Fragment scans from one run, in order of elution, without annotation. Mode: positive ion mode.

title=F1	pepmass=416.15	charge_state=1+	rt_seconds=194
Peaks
	271.098 , 255
	289.107 , 330
	307.117 , 317
	317.101 , 515
	317.138 , 365
	335.111 , 645
	345.096 , 333
	345.133 , 349
	353.123 , 386
	363.106 , 757
	363.144 , 413
	381.117 , 999
	381.156 , 244
	399.125 , 373

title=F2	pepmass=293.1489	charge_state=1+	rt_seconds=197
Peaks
	124.076 , 33
	229.133 , 33
	230.117 , 31
	233.131 , 30
	243.112 , 48
	247.146 , 59
	248.128 , 63
	257.127 , 42
	258.112 , 30
	261.123 , 63
	275.102 , 78
	275.138 , 502
	276.122 , 53
	293.149 , 999

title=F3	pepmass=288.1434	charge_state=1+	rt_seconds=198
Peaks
	81.070 , 212
	85.065 , 702
	93.070 , 612
	107.049 , 262
	111.080 , 473
	137.060 , 999
	143.107 , 576
	207.101 , 253
	210.076 , 669
	210.111 , 237
	235.096 , 239
	238.107 , 274
	253.107 , 410
	271.116 , 213

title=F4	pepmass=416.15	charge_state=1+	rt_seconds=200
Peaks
	271.098 , 238
	289.106 , 308
	299.127 , 249
	317.101 , 478
	317.138 , 317
	335.112 , 701
	345.096 , 244
	345.133 , 370
	353.122 , 408
	363.106 , 719
	363.144 , 410
	381.117 , 999
	381.156 , 273
	399.124 , 303

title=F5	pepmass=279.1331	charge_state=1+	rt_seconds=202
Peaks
	147.092 , 77
	149.023 , 133
	163.087 , 198
	188.107 , 78
	216.101 , 96
	230.081 , 201
	233.128 , 83
	234.112 , 75
	247.108 , 81
	248.091 , 267
	261.122 , 323
	261.158 , 115
	262.107 , 121
	279.133 , 999

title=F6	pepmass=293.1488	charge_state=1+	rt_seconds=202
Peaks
	138.091 , 45
	229.135 , 110
	230.117 , 46
	231.149 , 49
	233.129 , 61
	247.143 , 98
	248.128 , 58
	257.127 , 65
	258.113 , 65
	261.123 , 47
	275.104 , 67
	275.138 , 783
	276.122 , 86
	293.149 , 999

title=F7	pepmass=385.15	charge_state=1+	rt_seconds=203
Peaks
	243.102 , 664
	257.116 , 557
	275.125 , 586
	285.111 , 643
	303.086 , 613
	303.122 , 999
	321.095 , 769
	321.129 , 670
	331.117 , 873
	349.087 , 652
	349.128 , 953
	350.127 , 650
	367.145 , 895
	368.136 , 580

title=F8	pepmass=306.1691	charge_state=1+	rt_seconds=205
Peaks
	96.081 , 75
	228.138 , 44
	244.170 , 24
	253.107 , 27
	256.132 , 47
	260.164 , 37
	262.216 , 35
	271.116 , 24
	274.144 , 112
	288.090 , 23
	288.125 , 37
	288.159 , 119
	288.195 , 26
	306.169 , 999

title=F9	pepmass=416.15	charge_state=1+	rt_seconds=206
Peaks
	289.107 , 395
	299.127 , 315
	317.101 , 662
	317.138 , 465
	335.112 , 807
	335.149 , 347
	345.096 , 329
	345.133 , 384
	353.122 , 519
	363.107 , 898
	363.145 , 530
	381.117 , 999
	381.156 , 438
	399.122 , 356

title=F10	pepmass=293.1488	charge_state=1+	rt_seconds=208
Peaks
	124.075 , 43
	173.096 , 35
	175.099 , 50
	231.150 , 32
	247.146 , 89
	248.128 , 119
	249.159 , 39
	257.127 , 62
	261.087 , 34
	261.123 , 66
	275.102 , 64
	275.138 , 378
	276.122 , 60
	293.149 , 999

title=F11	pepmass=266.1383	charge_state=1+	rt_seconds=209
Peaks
	154.122 , 144
	180.138 , 82
	194.117 , 88
	198.149 , 70
	202.122 , 75
	204.101 , 38
	206.081 , 37
	220.096 , 75
	220.132 , 44
	230.083 , 37
	230.117 , 362
	248.091 , 209
	248.128 , 799
	266.138 , 999

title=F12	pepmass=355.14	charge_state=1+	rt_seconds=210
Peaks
	203.106 , 507
	227.107 , 462
	231.101 , 611
	245.116 , 651
	273.112 , 924
	291.088 , 458
	291.123 , 991
	301.107 , 502
	309.137 , 460
	319.120 , 810
	320.114 , 566
	337.133 , 999
	338.122 , 562
	355.138 , 999

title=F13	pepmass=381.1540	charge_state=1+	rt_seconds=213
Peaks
	157.101 , 425
	227.107 , 430
	243.101 , 427
	257.116 , 417
	271.132 , 482
	299.127 , 618
	317.104 , 497
	317.140 , 628
	335.112 , 454
	345.097 , 435
	345.137 , 639
	363.112 , 729
	363.151 , 999
	364.140 , 422

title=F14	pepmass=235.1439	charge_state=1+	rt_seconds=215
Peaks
	146.084 , 38
	175.123 , 47
	188.094 , 34
	203.118 , 999
	217.134 , 149
	235.144 , 501

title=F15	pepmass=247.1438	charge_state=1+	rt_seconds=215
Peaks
	173.095 , 17
	186.115 , 18
	201.088 , 19
	201.139 , 152
	203.154 , 30
	229.097 , 28
	229.133 , 552
	247.144 , 999

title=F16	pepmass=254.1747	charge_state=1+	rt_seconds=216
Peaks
	95.085 , 14
	96.081 , 21
	105.070 , 16
	114.091 , 37
	152.107 , 16
	190.159 , 13
	194.153 , 15
	208.096 , 21
	208.169 , 16
	218.154 , 180
	236.092 , 27
	236.128 , 20
	236.164 , 145
	254.175 , 999

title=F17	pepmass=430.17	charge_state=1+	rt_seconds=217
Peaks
	285.112 , 368
	303.122 , 415
	313.106 , 351
	331.117 , 686
	331.154 , 268
	349.090 , 254
	349.128 , 783
	359.112 , 467
	359.150 , 264
	367.139 , 452
	377.122 , 999
	377.161 , 285
	395.133 , 984
	413.145 , 377

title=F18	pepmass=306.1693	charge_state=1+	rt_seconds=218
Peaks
	96.081 , 77
	228.138 , 54
	253.107 , 48
	256.133 , 62
	260.164 , 45
	262.180 , 28
	262.216 , 41
	271.117 , 38
	274.108 , 28
	274.144 , 130
	288.124 , 43
	288.159 , 115
	288.195 , 34
	306.169 , 999

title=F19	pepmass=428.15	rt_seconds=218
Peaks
	301.106 , 320
	301.143 , 257
	329.101 , 400
	329.138 , 416
	347.112 , 558
	347.150 , 430
	357.133 , 322
	365.123 , 439
	375.106 , 526
	375.144 , 700
	393.117 , 999
	393.156 , 559
	411.128 , 339
	428.150 , 317

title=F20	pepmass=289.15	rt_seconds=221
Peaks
	229.134 , 105
	244.096 , 31
	257.128 , 999
	271.108 , 161

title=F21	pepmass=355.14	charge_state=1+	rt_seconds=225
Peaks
	177.091 , 501
	203.106 , 569
	217.086 , 476
	217.122 , 462
	227.107 , 608
	231.101 , 564
	245.117 , 759
	273.112 , 915
	291.123 , 812
	301.107 , 526
	319.119 , 968
	337.131 , 999
	338.125 , 522
	355.136 , 647

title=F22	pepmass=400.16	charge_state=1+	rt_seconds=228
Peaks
	273.112 , 360
	291.122 , 233
	301.106 , 430
	301.143 , 298
	319.117 , 669
	319.153 , 205
	329.101 , 297
	329.138 , 233
	337.128 , 518
	347.112 , 571
	347.149 , 409
	365.123 , 999
	365.160 , 345
	383.132 , 498

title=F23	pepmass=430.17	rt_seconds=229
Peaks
	257.117 , 235
	285.112 , 309
	303.121 , 336
	313.106 , 315
	331.117 , 578
	331.154 , 288
	349.128 , 823
	359.112 , 394
	359.149 , 250
	367.139 , 359
	377.122 , 774
	377.161 , 327
	395.132 , 999
	413.144 , 282

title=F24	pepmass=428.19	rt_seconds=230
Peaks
	184.073 , 684
	301.112 , 272
	301.143 , 256
	329.101 , 368
	329.138 , 505
	347.112 , 616
	347.149 , 472
	357.133 , 349
	365.122 , 428
	375.106 , 574
	375.144 , 672
	393.117 , 999
	393.156 , 644
	411.120 , 428

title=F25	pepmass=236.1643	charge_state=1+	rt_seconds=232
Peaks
	96.081 , 18
	105.070 , 15
	114.091 , 43
	119.085 , 15
	152.107 , 19
	159.065 , 73
	190.122 , 24
	190.159 , 12
	204.102 , 23
	208.169 , 14
	218.081 , 29
	218.121 , 29
	218.154 , 261
	236.164 , 999

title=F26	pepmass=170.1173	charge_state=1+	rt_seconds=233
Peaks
	79.054 , 400
	81.070 , 138
	83.086 , 575
	93.070 , 191
	97.101 , 999
	107.085 , 919
	124.112 , 497
	125.096 , 921
	135.080 , 398
	142.123 , 326
	152.016 , 149
	152.107 , 184
	153.091 , 182
	170.117 , 851

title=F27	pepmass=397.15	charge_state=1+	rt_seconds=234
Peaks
	215.107 , 401
	227.106 , 434
	241.122 , 438
	243.137 , 375
	269.117 , 470
	273.112 , 463
	287.128 , 676
	297.112 , 500
	315.122 , 861
	333.134 , 899
	343.117 , 611
	361.129 , 898
	379.142 , 999
	380.133 , 390

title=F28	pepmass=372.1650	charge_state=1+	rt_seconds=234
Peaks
	227.107 , 175
	231.101 , 216
	245.117 , 276
	263.128 , 208
	273.112 , 437
	291.122 , 565
	301.106 , 235
	309.132 , 378
	319.117 , 641
	319.154 , 265
	337.091 , 241
	337.127 , 999
	337.164 , 220
	355.138 , 512

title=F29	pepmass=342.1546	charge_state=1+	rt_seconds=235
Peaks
	80.050 , 999
	98.060 , 697
	125.060 , 200
	158.071 , 373
	159.080 , 396
	160.076 , 264
	210.112 , 196
	261.112 , 238
	279.123 , 182
	282.133 , 922
	282.996 , 350
	289.107 , 186
	307.117 , 359
	325.127 , 327

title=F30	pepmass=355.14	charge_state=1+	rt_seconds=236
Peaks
	177.091 , 368
	189.090 , 382
	203.106 , 427
	217.121 , 378
	227.107 , 383
	231.101 , 544
	245.116 , 688
	273.112 , 885
	291.123 , 913
	301.106 , 409
	309.134 , 483
	319.118 , 891
	337.130 , 999
	355.137 , 789

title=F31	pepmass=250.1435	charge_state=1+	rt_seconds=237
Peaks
	101.060 , 53
	119.086 , 16
	150.091 , 262
	176.106 , 17
	186.090 , 18
	190.085 , 18
	190.122 , 19
	204.101 , 81
	204.138 , 37
	232.059 , 19
	232.097 , 58
	232.133 , 153
	232.153 , 30
	250.144 , 999

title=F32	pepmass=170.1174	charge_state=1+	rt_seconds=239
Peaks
	79.054 , 397
	81.070 , 137
	83.086 , 583
	93.070 , 171
	97.101 , 999
	100.112 , 128
	107.085 , 940
	124.112 , 517
	125.096 , 901
	135.080 , 414
	142.122 , 318
	152.107 , 131
	153.091 , 191
	170.117 , 703

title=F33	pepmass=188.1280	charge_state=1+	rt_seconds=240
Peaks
	79.054 , 85
	83.086 , 130
	93.070 , 50
	97.101 , 274
	107.085 , 337
	109.101 , 34
	124.112 , 146
	125.096 , 388
	135.080 , 263
	142.122 , 209
	152.107 , 123
	153.091 , 204
	170.117 , 999
	171.101 , 31

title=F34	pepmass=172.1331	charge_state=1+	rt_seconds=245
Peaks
	81.070 , 51
	83.086 , 46
	95.085 , 72
	109.101 , 999
	111.080 , 40
	119.085 , 80
	137.096 , 61
	155.107 , 147
	172.133 , 57

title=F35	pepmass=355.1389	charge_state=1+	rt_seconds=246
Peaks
	161.096 , 438
	189.091 , 428
	203.107 , 539
	227.107 , 549
	229.123 , 438
	231.102 , 601
	245.117 , 623
	273.112 , 999
	291.123 , 995
	301.107 , 498
	309.133 , 469
	319.118 , 892
	337.129 , 908
	355.137 , 565

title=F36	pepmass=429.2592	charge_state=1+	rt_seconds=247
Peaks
	105.070 , 80
	109.065 , 84
	121.065 , 96
	124.076 , 88
	147.117 , 114
	148.076 , 112
	166.086 , 191
	329.138 , 89
	375.226 , 148
	376.149 , 98
	393.239 , 475
	394.160 , 154
	411.249 , 999
	429.260 , 269

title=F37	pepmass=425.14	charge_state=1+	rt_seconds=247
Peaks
	211.111 , 474
	227.107 , 502
	269.117 , 507
	287.127 , 705
	297.112 , 550
	315.122 , 629
	343.116 , 766
	343.152 , 579
	361.128 , 999
	371.109 , 508
	389.117 , 719
	389.168 , 516
	407.128 , 798
	425.139 , 650

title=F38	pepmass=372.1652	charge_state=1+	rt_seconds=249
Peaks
	229.122 , 192
	231.102 , 187
	245.117 , 296
	263.128 , 215
	273.112 , 391
	273.148 , 197
	291.122 , 545
	301.107 , 224
	309.133 , 473
	319.117 , 615
	319.154 , 288
	337.128 , 999
	337.165 , 297
	355.138 , 549

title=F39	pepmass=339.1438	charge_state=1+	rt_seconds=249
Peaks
	145.101 , 300
	173.096 , 327
	187.112 , 466
	215.106 , 420
	229.122 , 472
	233.116 , 301
	257.116 , 434
	275.092 , 309
	275.128 , 741
	293.140 , 368
	303.123 , 658
	321.097 , 320
	321.137 , 747
	339.145 , 999

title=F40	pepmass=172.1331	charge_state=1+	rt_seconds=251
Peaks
	81.070 , 45
	83.086 , 50
	91.054 , 31
	95.085 , 69
	109.101 , 999
	111.080 , 40
	119.085 , 77
	137.096 , 61
	155.106 , 145

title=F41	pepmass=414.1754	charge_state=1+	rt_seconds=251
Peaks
	269.117 , 245
	287.127 , 382
	315.122 , 481
	315.159 , 245
	333.133 , 643
	343.117 , 329
	343.154 , 208
	351.144 , 399
	361.128 , 753
	361.165 , 223
	379.100 , 216
	379.139 , 999
	397.149 , 434
	414.172 , 202

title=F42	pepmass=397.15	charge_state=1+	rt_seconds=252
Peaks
	199.112 , 442
	227.107 , 450
	241.122 , 484
	245.117 , 481
	259.132 , 429
	269.117 , 599
	273.112 , 424
	287.128 , 750
	315.122 , 999
	333.134 , 946
	343.117 , 500
	351.145 , 547
	361.129 , 800
	379.137 , 924

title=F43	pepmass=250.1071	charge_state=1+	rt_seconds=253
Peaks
	96.081 , 38
	119.086 , 45
	176.107 , 32
	186.091 , 72
	204.102 , 999
	204.139 , 60
	214.155 , 33
	232.097 , 67
	232.133 , 184
	250.107 , 553

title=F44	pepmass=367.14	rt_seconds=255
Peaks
	110.069 , 46
	162.103 , 117
	187.109 , 62
	188.082 , 261
	215.107 , 50
	229.122 , 50
	257.116 , 53
	278.149 , 100
	285.111 , 74
	303.122 , 94
	321.134 , 65
	322.139 , 999
	331.118 , 77
	349.127 , 86

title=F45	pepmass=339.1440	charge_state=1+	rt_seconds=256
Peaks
	145.101 , 420
	159.117 , 426
	173.096 , 471
	187.112 , 506
	215.107 , 590
	229.122 , 656
	233.116 , 426
	247.132 , 421
	257.116 , 755
	275.128 , 988
	293.140 , 468
	303.123 , 698
	321.136 , 949
	339.146 , 999

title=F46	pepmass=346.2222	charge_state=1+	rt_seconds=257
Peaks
	81.070 , 29
	93.070 , 34
	95.085 , 31
	102.055 , 500
	105.070 , 34
	107.085 , 31
	120.065 , 174
	133.101 , 35
	147.117 , 39
	265.108 , 36
	311.113 , 43
	314.196 , 29
	328.212 , 123
	346.224 , 999

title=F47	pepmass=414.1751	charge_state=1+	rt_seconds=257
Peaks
	241.122 , 265
	273.112 , 271
	287.128 , 453
	305.138 , 235
	315.122 , 602
	315.159 , 276
	333.133 , 660
	343.117 , 288
	343.154 , 259
	351.144 , 486
	361.128 , 833
	361.165 , 328
	379.138 , 999
	397.148 , 487

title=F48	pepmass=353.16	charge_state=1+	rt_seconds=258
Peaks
	157.101 , 369
	187.112 , 350
	215.107 , 396
	243.101 , 360
	243.138 , 476
	261.110 , 323
	271.133 , 526
	289.107 , 559
	289.143 , 569
	317.102 , 349
	317.139 , 672
	335.113 , 457
	335.151 , 676
	353.159 , 999

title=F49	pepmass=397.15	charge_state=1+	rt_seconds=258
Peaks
	173.096 , 427
	227.106 , 546
	269.117 , 440
	273.112 , 548
	287.127 , 560
	297.112 , 430
	315.122 , 835
	315.158 , 482
	333.133 , 852
	343.117 , 513
	351.144 , 430
	361.126 , 844
	379.136 , 999
	397.146 , 549

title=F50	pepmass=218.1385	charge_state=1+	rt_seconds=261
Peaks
	95.085 , 89
	97.065 , 250
	113.096 , 121
	115.075 , 65
	143.070 , 69
	155.106 , 999
	199.953 , 81
	201.112 , 161

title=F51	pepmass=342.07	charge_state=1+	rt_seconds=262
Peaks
	158.072 , 999
	159.080 , 826
	160.088 , 175
	198.975 , 140
	204.078 , 406
	214.970 , 123
	236.991 , 123
	261.112 , 71
	279.122 , 78
	282.996 , 801
	289.106 , 64
	307.117 , 130
	325.128 , 105
	342.070 , 206

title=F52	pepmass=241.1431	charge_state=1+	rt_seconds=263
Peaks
	85.028 , 171
	101.023 , 804
	107.085 , 136
	109.065 , 114
	121.065 , 98
	121.101 , 145
	123.080 , 87
	123.117 , 315
	125.096 , 83
	139.111 , 81
	165.091 , 199
	205.122 , 69
	223.133 , 999
	241.143 , 423

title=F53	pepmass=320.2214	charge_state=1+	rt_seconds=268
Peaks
	93.070 , 44
	95.085 , 31
	105.070 , 28
	107.085 , 33
	110.096 , 63
	145.101 , 28
	242.190 , 39
	260.200 , 126
	267.122 , 27
	278.211 , 156
	302.140 , 36
	302.175 , 29
	302.211 , 59
	320.221 , 999

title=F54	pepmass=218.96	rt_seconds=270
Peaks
	113.060 , 815
	159.080 , 31
	172.953 , 31
	173.096 , 38
	200.948 , 999
	218.958 , 64

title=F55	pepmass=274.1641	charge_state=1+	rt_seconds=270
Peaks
	83.086 , 71
	111.080 , 59
	153.091 , 213
	169.122 , 149
	193.122 , 54
	211.133 , 999
	239.127 , 53

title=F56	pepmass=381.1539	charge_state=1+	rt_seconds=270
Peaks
	215.107 , 337
	229.122 , 392
	243.101 , 322
	243.138 , 323
	253.122 , 312
	257.117 , 360
	271.132 , 545
	299.127 , 688
	317.138 , 786
	327.122 , 383
	335.148 , 458
	345.133 , 694
	363.145 , 848
	381.154 , 999

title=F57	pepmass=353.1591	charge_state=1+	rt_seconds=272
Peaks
	187.112 , 430
	215.106 , 506
	229.122 , 495
	243.101 , 439
	243.137 , 569
	271.133 , 641
	289.107 , 540
	289.143 , 818
	299.127 , 394
	307.117 , 431
	317.138 , 830
	335.113 , 497
	335.150 , 752
	353.160 , 999

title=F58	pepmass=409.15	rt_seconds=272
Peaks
	105.070 , 383
	153.055 , 396
	173.096 , 383
	257.117 , 384
	271.132 , 385
	299.127 , 617
	327.122 , 516
	327.158 , 573
	345.133 , 939
	363.142 , 491
	373.125 , 795
	373.173 , 441
	391.135 , 999
	391.181 , 385

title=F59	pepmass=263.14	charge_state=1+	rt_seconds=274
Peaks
	124.075 , 95
	147.080 , 61
	152.071 , 81
	157.101 , 64
	171.116 , 71
	175.111 , 67
	199.111 , 85
	203.105 , 88
	204.101 , 60
	217.084 , 60
	217.121 , 114
	245.091 , 102
	245.119 , 114
	263.138 , 999

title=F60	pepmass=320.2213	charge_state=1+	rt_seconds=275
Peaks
	81.070 , 28
	93.070 , 40
	95.085 , 27
	96.081 , 30
	105.070 , 32
	107.085 , 41
	110.096 , 85
	133.101 , 27
	152.107 , 35
	242.190 , 53
	260.200 , 155
	278.211 , 195
	302.209 , 54
	320.221 , 999

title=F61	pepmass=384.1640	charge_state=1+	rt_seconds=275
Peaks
	257.117 , 243
	275.127 , 277
	285.112 , 301
	285.147 , 225
	303.122 , 643
	303.158 , 327
	321.133 , 497
	331.117 , 526
	331.154 , 381
	349.127 , 999
	349.165 , 499
	367.138 , 628
	367.176 , 240
	384.168 , 249

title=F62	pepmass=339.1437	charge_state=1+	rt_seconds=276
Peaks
	175.111 , 388
	187.112 , 460
	215.107 , 482
	229.122 , 689
	233.116 , 392
	247.132 , 403
	257.117 , 728
	275.127 , 968
	293.138 , 571
	295.172 , 779
	303.122 , 731
	303.158 , 429
	321.134 , 999
	339.143 , 950

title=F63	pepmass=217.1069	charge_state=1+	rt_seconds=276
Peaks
	83.049 , 159
	89.060 , 98
	101.060 , 150
	111.044 , 656
	127.075 , 46
	129.054 , 159
	155.070 , 999
	171.117 , 32
	173.081 , 900
	198.950 , 46
	199.096 , 109
	217.107 , 687

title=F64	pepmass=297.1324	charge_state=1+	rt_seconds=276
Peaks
	83.049 , 155
	97.065 , 155
	137.059 , 174
	173.096 , 126
	187.111 , 172
	191.106 , 216
	205.122 , 390
	215.106 , 245
	219.101 , 109
	233.117 , 999
	251.127 , 774
	261.111 , 158
	279.121 , 383
	297.131 , 422

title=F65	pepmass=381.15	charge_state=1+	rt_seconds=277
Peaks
	215.106 , 371
	229.123 , 395
	253.123 , 352
	257.117 , 420
	271.133 , 584
	289.143 , 477
	299.127 , 750
	317.139 , 863
	327.123 , 401
	335.150 , 455
	345.134 , 717
	345.171 , 349
	363.143 , 898
	381.153 , 999

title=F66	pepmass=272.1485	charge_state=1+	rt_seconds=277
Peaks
	90.055 , 576
	95.085 , 94
	109.101 , 122
	137.096 , 524
	139.075 , 158
	155.106 , 66
	165.091 , 999
	182.081 , 59
	183.101 , 63
	226.144 , 320
	237.112 , 86
	254.138 , 415
	255.122 , 72
	272.149 , 217

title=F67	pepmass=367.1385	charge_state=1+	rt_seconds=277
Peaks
	168.048 , 400
	215.107 , 376
	229.122 , 341
	257.117 , 393
	285.112 , 385
	285.148 , 381
	303.122 , 612
	303.158 , 417
	321.133 , 379
	331.116 , 420
	331.154 , 409
	349.128 , 560
	349.165 , 373
	367.133 , 999

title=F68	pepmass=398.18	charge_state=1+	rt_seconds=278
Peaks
	229.122 , 180
	257.117 , 191
	271.132 , 293
	289.143 , 216
	299.127 , 358
	317.138 , 589
	327.122 , 201
	335.148 , 444
	345.133 , 601
	345.170 , 228
	363.143 , 999
	363.181 , 196
	381.154 , 660
	398.176 , 192

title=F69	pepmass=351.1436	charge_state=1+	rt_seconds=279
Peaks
	199.111 , 322
	227.107 , 349
	241.122 , 423
	245.116 , 298
	259.133 , 380
	269.117 , 339
	269.153 , 241
	287.127 , 627
	305.139 , 435
	315.123 , 398
	315.159 , 275
	333.134 , 746
	333.171 , 255
	351.144 , 999

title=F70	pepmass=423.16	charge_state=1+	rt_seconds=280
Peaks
	109.065 , 382
	246.221 , 346
	264.232 , 633
	271.133 , 326
	295.132 , 389
	299.127 , 419
	313.143 , 522
	341.138 , 609
	359.149 , 816
	369.131 , 337
	377.162 , 427
	387.141 , 690
	405.155 , 911
	423.161 , 999

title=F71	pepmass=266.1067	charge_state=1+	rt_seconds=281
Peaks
	134.046 , 32
	182.049 , 999
	231.070 , 74
	248.096 , 172
	248.129 , 50
	266.107 , 590

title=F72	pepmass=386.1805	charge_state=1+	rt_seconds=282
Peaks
	245.117 , 200
	259.132 , 254
	277.143 , 222
	287.127 , 451
	291.122 , 182
	305.137 , 636
	315.122 , 264
	323.111 , 200
	323.148 , 355
	333.132 , 764
	333.170 , 220
	351.106 , 242
	351.143 , 999
	369.154 , 471

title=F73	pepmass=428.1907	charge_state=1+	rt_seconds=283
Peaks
	283.133 , 209
	287.127 , 234
	301.143 , 387
	311.127 , 279
	329.138 , 438
	333.133 , 257
	347.111 , 257
	347.149 , 682
	357.133 , 383
	365.160 , 319
	375.144 , 791
	393.115 , 326
	393.154 , 999
	411.168 , 411

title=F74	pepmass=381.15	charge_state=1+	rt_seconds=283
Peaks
	229.122 , 525
	243.138 , 398
	253.123 , 380
	257.117 , 377
	271.132 , 647
	275.128 , 329
	289.143 , 410
	299.127 , 734
	299.164 , 332
	317.138 , 934
	335.149 , 471
	345.133 , 803
	363.145 , 964
	381.153 , 999

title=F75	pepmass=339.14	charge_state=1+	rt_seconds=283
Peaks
	173.096 , 433
	187.111 , 455
	215.107 , 607
	229.122 , 636
	233.116 , 419
	247.132 , 416
	257.117 , 628
	272.092 , 422
	275.128 , 944
	293.138 , 561
	303.122 , 739
	303.159 , 668
	321.134 , 892
	339.143 , 999

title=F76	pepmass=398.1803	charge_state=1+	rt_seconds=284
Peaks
	229.122 , 210
	257.117 , 164
	271.132 , 310
	289.143 , 239
	299.127 , 380
	303.122 , 163
	317.138 , 644
	327.121 , 197
	335.148 , 424
	345.133 , 559
	345.170 , 209
	363.144 , 999
	363.181 , 200
	381.154 , 659

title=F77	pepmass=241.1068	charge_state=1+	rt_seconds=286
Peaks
	97.065 , 66
	99.044 , 51
	109.101 , 90
	135.080 , 194
	139.075 , 68
	163.111 , 77
	167.070 , 126
	177.091 , 50
	181.086 , 999
	195.101 , 168
	205.122 , 52
	223.097 , 48
	223.132 , 93
	241.106 , 49

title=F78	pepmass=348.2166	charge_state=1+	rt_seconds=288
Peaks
	124.112 , 15
	146.096 , 34
	200.143 , 26
	215.167 , 12
	249.112 , 16
	272.200 , 110
	286.216 , 15
	295.117 , 15
	302.211 , 71
	304.190 , 35
	313.127 , 15
	316.190 , 120
	330.206 , 15
	348.217 , 999

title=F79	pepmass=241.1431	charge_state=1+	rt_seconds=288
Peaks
	97.065 , 136
	99.044 , 105
	101.023 , 93
	107.085 , 80
	109.101 , 165
	135.080 , 199
	139.075 , 97
	163.112 , 140
	167.070 , 240
	181.086 , 999
	195.101 , 168
	205.122 , 95
	223.133 , 236
	241.143 , 204

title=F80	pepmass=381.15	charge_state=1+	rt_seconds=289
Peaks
	173.096 , 391
	225.127 , 406
	229.122 , 462
	257.117 , 500
	271.132 , 699
	289.143 , 387
	299.127 , 734
	299.163 , 395
	317.138 , 965
	335.149 , 560
	345.133 , 803
	345.170 , 442
	363.144 , 999
	381.154 , 899

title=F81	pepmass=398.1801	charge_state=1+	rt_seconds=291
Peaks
	271.133 , 282
	275.127 , 166
	289.143 , 215
	299.127 , 393
	303.122 , 156
	317.138 , 515
	327.122 , 196
	335.148 , 404
	345.133 , 557
	345.170 , 250
	363.144 , 999
	363.181 , 202
	381.154 , 655
	398.184 , 234

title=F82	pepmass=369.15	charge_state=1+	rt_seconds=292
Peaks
	119.085 , 438
	143.073 , 407
	199.111 , 441
	217.122 , 432
	241.122 , 493
	245.116 , 531
	259.132 , 706
	287.127 , 912
	305.138 , 999
	315.122 , 492
	323.149 , 471
	333.133 , 924
	351.144 , 790
	369.151 , 591

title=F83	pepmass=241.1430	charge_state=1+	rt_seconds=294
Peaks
	101.023 , 381
	107.085 , 259
	121.101 , 293
	125.096 , 194
	135.080 , 261
	163.112 , 219
	165.091 , 307
	181.047 , 216
	181.086 , 999
	181.122 , 332
	183.101 , 263
	205.122 , 231
	223.133 , 939
	241.143 , 401

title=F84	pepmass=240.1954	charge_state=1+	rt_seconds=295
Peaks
	86.060 , 150
	87.044 , 278
	98.060 , 70
	104.070 , 999
	116.070 , 90
	170.117 , 100
	172.133 , 500
	240.195 , 883

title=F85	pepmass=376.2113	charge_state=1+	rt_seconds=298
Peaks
	93.070 , 22
	107.085 , 35
	109.065 , 17
	125.096 , 18
	135.080 , 14
	153.091 , 28
	206.117 , 178
	295.117 , 16
	298.179 , 20
	316.191 , 16
	332.222 , 45
	340.190 , 16
	358.201 , 105
	376.210 , 999

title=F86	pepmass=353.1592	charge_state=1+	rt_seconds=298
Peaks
	157.101 , 306
	173.096 , 304
	215.106 , 382
	229.122 , 388
	243.137 , 436
	247.132 , 315
	261.148 , 622
	271.132 , 537
	275.127 , 308
	289.143 , 755
	307.153 , 366
	317.138 , 764
	335.149 , 999
	353.160 , 876

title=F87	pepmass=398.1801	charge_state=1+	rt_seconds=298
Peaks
	271.132 , 252
	289.143 , 199
	299.127 , 370
	317.138 , 528
	317.174 , 169
	327.122 , 170
	327.158 , 175
	335.148 , 411
	345.133 , 511
	345.170 , 288
	363.143 , 999
	363.180 , 211
	381.153 , 561
	398.183 , 176

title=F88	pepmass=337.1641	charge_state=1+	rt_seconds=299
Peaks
	157.101 , 352
	171.117 , 352
	173.096 , 323
	227.107 , 328
	245.116 , 359
	255.138 , 391
	273.112 , 475
	273.148 , 621
	291.122 , 409
	291.159 , 366
	301.143 , 601
	319.118 , 467
	319.154 , 685
	337.165 , 999

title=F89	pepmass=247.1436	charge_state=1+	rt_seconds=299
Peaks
	145.101 , 103
	147.055 , 234
	159.117 , 136
	173.096 , 107
	174.091 , 170
	174.127 , 109
	187.112 , 139
	188.107 , 148
	201.090 , 100
	201.126 , 150
	202.122 , 999
	229.123 , 100
	230.117 , 427
	247.143 , 877

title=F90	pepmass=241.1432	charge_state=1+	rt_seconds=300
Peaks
	107.085 , 404
	111.080 , 267
	121.101 , 566
	123.080 , 258
	125.096 , 231
	159.117 , 238
	163.112 , 295
	165.091 , 343
	177.127 , 268
	181.086 , 590
	181.122 , 672
	205.122 , 340
	223.133 , 999
	241.143 , 414

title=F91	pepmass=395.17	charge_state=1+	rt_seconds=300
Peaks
	215.106 , 409
	229.121 , 413
	243.138 , 449
	253.122 , 413
	271.133 , 484
	285.148 , 586
	289.143 , 400
	313.143 , 893
	317.138 , 442
	331.153 , 909
	341.138 , 441
	359.149 , 839
	377.159 , 973
	395.168 , 999
